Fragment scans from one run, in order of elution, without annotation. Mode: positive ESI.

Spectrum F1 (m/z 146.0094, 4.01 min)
over 30%: 116.005,123.992,125.010,146.007
10 to 30%: 114.989,117.007,134.920
up to 10%: 79.020,81.022,97.994,103.973,104.008,105.985,113.989,114.970,115.055,122.996,128.950,129.041,130.025,137.037,139.001

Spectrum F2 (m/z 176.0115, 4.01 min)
over 30%: 116.005,125.011,137.001,146.008
10 to 30%: 107.000,147.005
up to 10%: 117.005,126.007,158.004

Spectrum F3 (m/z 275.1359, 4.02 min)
over 30%: 79.022,197.118
10 to 30%: 179.107
up to 10%: 135.115,161.101,198.122,205.061

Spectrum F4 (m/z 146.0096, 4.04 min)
over 30%: 116.005,123.992,125.011,146.008
10 to 30%: 107.000,114.985,124.989
up to 10%: 62.018,95.012,98.999,133.955,134.100,134.923

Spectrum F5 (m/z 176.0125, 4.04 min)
over 30%: 116.005,125.010,146.007
10 to 30%: 107.000,137.002
up to 10%: 97.995,117.005,126.008,145.029,147.005

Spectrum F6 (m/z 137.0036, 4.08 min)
over 30%: 116.006,125.011
10 to 30%: 107.000
up to 10%: 79.039,91.053,95.008,95.016,117.004,126.012

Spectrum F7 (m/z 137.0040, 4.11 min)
over 30%: 116.006,125.011
10 to 30%: 79.025
up to 10%: 95.010,107.000,117.002,118.001,126.007

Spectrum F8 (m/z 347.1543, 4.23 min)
over 30%: 123.044,149.060,165.055
10 to 30%: 131.049,163.075
up to 10%: 137.062,145.066,150.064,151.075,164.079,193.086,207.103

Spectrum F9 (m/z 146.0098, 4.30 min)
over 30%: 116.005,123.991
10 to 30%: 107.000,114.987,125.012,146.007
up to 10%: 71.959,78.012,84.045,88.021,97.016,105.013,108.000,111.044,114.015,117.003,118.005,120.027,122.018,123.965,134.918,137.005

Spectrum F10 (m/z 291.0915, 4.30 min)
over 30%: 123.043,139.039,165.054
10 to 30%: 147.046,153.023,163.037,169.049,192.104,207.062,214.081
up to 10%: 95.052,150.072,154.022,179.070,187.149,189.051,212.992,225.110,248.970,249.081,251.067,269.035

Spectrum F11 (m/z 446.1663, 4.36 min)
over 30%: 124.040,277.122,446.161
10 to 30%: 262.098,278.127,305.116

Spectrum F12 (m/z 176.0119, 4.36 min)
over 30%: 116.005,125.011,137.002,146.007
10 to 30%: 106.999,147.006
up to 10%: 117.003,126.009,158.002

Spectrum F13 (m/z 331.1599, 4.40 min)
over 30%: 137.060,151.076,189.092,227.108,255.102,285.112,287.129,313.143
10 to 30%: 149.059,163.075,165.092,195.082,207.105,253.086,253.121,281.116
up to 10%: 119.053,161.061,177.093,221.096,249.091,331.156

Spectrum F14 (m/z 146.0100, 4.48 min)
over 30%: 116.005,123.991,125.010,137.003,146.008
10 to 30%: 97.997,114.988,117.001,126.010
up to 10%: 86.065,100.048,104.044,105.982,113.985,115.004,119.049,119.988,122.992,123.014,128.015,134.927,138.054

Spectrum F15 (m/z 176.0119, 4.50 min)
over 30%: 116.005,125.010,137.002,146.007,149.059,163.039
10 to 30%: 106.999,117.034,145.029
up to 10%: 89.039,97.995,117.003,134.037,147.006,158.003

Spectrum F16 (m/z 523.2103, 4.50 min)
over 30%: 79.021,99.044,129.056,140.066,177.055
10 to 30%: 81.072,85.032,103.037,123.047,130.138,151.069,165.076,170.996,177.082,179.072,184.899,273.167,292.096,367.051,391.026,395.063,427.136

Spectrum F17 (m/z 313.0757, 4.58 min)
over 30%: 251.071,269.081,295.060
10 to 30%: 160.053,223.076,233.059,252.074,270.085
up to 10%: 159.044,161.059,181.064,205.065,277.049,296.064

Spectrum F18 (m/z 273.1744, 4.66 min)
over 30%: 91.053,125.099,131.068,143.106,165.023,174.026,194.993,195.023,214.040,223.049,244.039
10 to 30%: 67.065,115.051,115.081,134.976,169.047,195.059,195.950,209.065,235.032,237.064,255.160

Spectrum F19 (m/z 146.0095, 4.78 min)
over 30%: 116.006,123.990,146.006
10 to 30%: 114.984,117.007,119.049,122.017,125.012
up to 10%: 90.023,91.054,99.040,102.054,104.005,105.979,117.053,121.968,124.970,124.993,128.958,130.084,134.920,137.003

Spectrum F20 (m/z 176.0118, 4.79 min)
over 30%: 116.006,125.010,146.007
10 to 30%: 137.002,147.005
up to 10%: 97.994,106.999,117.005,126.012,158.003

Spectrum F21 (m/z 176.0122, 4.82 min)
over 30%: 116.005,125.011,146.007
10 to 30%: 107.001,137.002,147.005
up to 10%: 97.998,117.006,126.008,158.004

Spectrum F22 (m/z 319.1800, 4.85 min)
over 30%: 162.974,180.985,240.989
10 to 30%: 198.995,283.154
up to 10%: 84.961,191.106,259.000

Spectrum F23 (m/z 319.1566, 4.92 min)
over 30%: 162.973,180.984,240.987
10 to 30%: 198.994
up to 10%: 84.959

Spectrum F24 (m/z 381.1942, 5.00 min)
over 30%: 261.065,303.055,319.187,337.198,363.180
10 to 30%: 225.041,241.105,243.055,275.204,321.067
up to 10%: 229.036,291.156,320.190,338.204

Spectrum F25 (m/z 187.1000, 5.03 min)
over 30%: 109.065,137.060,155.071,169.086
10 to 30%: 81.070,95.049
up to 10%: 85.065,127.076,138.063,141.091,156.074,170.091

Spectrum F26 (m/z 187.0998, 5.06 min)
over 30%: 109.065,137.061,155.070,169.086
10 to 30%: 81.070,141.092,169.122
up to 10%: 85.063,95.049,99.080,110.065,113.061,123.119,127.097,138.062,145.104,146.111,151.111,163.115,164.119,170.088

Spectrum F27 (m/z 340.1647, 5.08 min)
over 30%: 202.088,324.124
10 to 30%: 203.092,325.129
up to 10%: 171.068,296.129

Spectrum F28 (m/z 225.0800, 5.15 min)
over 30%: 179.071,207.066,225.076
10 to 30%: 208.070
up to 10%: 180.075,181.085,191.070

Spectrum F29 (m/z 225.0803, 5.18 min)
over 30%: 179.071,207.066,225.077
10 to 30%: 208.069
up to 10%: 180.074,181.086

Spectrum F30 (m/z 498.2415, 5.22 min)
over 30%: 181.087,223.097,241.108
up to 10%: 242.111

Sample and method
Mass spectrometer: Maxis II HD Bruker q-TOF
Material: NIH natural products library plate 15
Method: filtering window 2 Da
Dataset: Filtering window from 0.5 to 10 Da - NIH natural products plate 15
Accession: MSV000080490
